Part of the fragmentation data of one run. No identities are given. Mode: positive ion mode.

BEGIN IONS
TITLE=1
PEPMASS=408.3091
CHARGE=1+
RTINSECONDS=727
81.0188 999
94.0265 336
95.0341 28
108.0422 71
122.0579 66
136.0735 108
150.0897 146
164.1049 140
166.0841 35
178.1202 124
192.1352 90
206.1522 139
220.1677 34
221.1755 281
236.1619 76
248.1621 40
250.1783 731
266.1720 141
END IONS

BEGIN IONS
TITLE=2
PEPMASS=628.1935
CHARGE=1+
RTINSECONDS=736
73.0472 492
91.0576 522
91.8889 105
144.9842 63
149.0457 116
167.0557 162
170.1663 67
193.8835 64
205.7788 67
223.0643 579
225.0442 230
281.0516 108
285.0094 595
297.0832 118
299.0621 322
355.0702 999
359.0305 198
371.1035 266
END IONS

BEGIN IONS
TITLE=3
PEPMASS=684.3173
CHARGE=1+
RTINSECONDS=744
91.8890 152
169.9861 113
210.0374 57
347.1892 60
484.2270 66
643.2947 999
END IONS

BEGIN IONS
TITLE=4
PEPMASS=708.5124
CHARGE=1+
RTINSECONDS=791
51.9255 32
55.0297 34
57.0704 346
97.0080 36
185.0506 34
196.8966 39
327.0789 190
382.7539 45
383.1424 474
395.7998 45
412.7689 45
439.2038 780
495.2665 999
551.3293 499
607.3979 270
663.4647 185
END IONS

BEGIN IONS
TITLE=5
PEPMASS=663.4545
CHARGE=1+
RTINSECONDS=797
55.0298 53
57.0704 452
116.0362 32
147.1165 65
154.9426 35
158.9651 43
212.0909 44
245.9671 35
327.0786 360
383.1412 592
439.2035 739
495.2662 999
551.3279 363
577.6565 41
596.0626 37
607.3950 174
END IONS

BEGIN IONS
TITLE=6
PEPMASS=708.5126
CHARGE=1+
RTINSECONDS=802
55.0276 31
55.0298 53
57.0705 276
64.9782 23
91.8860 40
91.8910 29
327.0785 140
333.1501 39
363.1722 30
383.1414 377
439.2040 584
461.7458 28
495.2662 999
551.3295 458
583.3466 36
607.3917 288
663.4519 152
END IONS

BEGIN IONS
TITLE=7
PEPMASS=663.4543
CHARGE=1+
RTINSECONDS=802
57.0705 392
166.8922 64
203.8484 61
228.9410 60
251.0467 75
327.0784 254
368.2314 67
383.1409 617
439.2043 646
495.2660 999
551.3322 373
607.3860 173
END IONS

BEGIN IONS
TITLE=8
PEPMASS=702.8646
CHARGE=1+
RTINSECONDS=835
90.9768 504
158.9643 597
226.9517 999
226.9746 36
235.8893 16
294.9393 45
362.9269 144
364.8047 19
430.9119 24
696.9065 18
END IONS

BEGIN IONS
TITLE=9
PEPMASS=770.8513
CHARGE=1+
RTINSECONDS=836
58.0476 17
87.1052 17
90.9768 460
91.8858 22
91.8904 19
137.1471 18
158.9642 515
191.2082 24
226.9516 999
226.9745 30
294.9388 37
331.9641 17
362.9259 129
406.2349 18
430.9133 53
END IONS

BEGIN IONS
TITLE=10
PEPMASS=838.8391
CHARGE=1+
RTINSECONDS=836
51.0522 15
90.9767 377
150.9927 22
158.9643 491
226.9518 999
226.9747 44
294.9383 35
296.1559 18
362.9266 126
430.9145 69
END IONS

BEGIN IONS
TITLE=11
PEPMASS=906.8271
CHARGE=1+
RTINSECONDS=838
73.0069 24
90.9767 401
93.0185 24
139.1681 22
158.9644 530
220.1472 26
226.9519 999
269.9362 24
362.9271 123
430.9165 33
445.4575 25
635.3362 26
855.4824 32
END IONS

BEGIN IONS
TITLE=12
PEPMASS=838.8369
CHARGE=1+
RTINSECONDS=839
90.9767 407
158.9645 480
226.9518 999
362.9264 190
430.9127 73
465.0016 51
686.9004 56
END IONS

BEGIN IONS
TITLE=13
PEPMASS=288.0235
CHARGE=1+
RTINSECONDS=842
137.9637 154
165.1138 252
280.0168 144
288.0241 999
END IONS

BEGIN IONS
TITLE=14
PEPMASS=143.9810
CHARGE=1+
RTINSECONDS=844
56.9653 153
61.0078 94
61.9283 29
70.0130 707
71.0109 50
79.0182 999
80.0161 81
82.0227 77
88.0233 175
89.0213 11
91.0279 167
100.0331 23
102.0340 26
102.9544 41
120.9650 165
143.9809 21
END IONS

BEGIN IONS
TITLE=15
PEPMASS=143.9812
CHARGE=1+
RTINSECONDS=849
56.9654 148
61.0078 96
70.0130 707
71.0110 52
79.0182 999
80.0161 78
82.0227 73
84.9599 16
88.0233 164
89.0214 11
91.0280 142
100.0332 21
102.0340 26
120.9650 38
END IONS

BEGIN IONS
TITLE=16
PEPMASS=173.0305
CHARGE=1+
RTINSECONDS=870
72.9375 18
80.9929 28
90.9034 48
98.9842 15
99.0034 81
104.0087 56
113.9638 86
122.0194 605
130.9666 22
131.9300 126
131.9657 16
132.0038 558
145.0358 17
148.9772 19
149.9407 105
149.9810 27
150.0144 999
173.0303 49
END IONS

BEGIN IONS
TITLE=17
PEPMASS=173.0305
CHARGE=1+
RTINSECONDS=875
72.9375 17
80.9926 17
89.9400 16
90.9034 44
99.0034 84
104.0087 60
113.9639 86
122.0194 570
130.9666 33
131.9300 102
131.9658 23
132.0037 517
145.0354 16
148.9775 23
149.9407 94
149.9802 41
150.0144 999
173.0304 39
END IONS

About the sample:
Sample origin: Mus musculus
Acquired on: Q Exactive
Preparation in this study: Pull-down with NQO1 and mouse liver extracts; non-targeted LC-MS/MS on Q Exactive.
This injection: material: liver extract
Data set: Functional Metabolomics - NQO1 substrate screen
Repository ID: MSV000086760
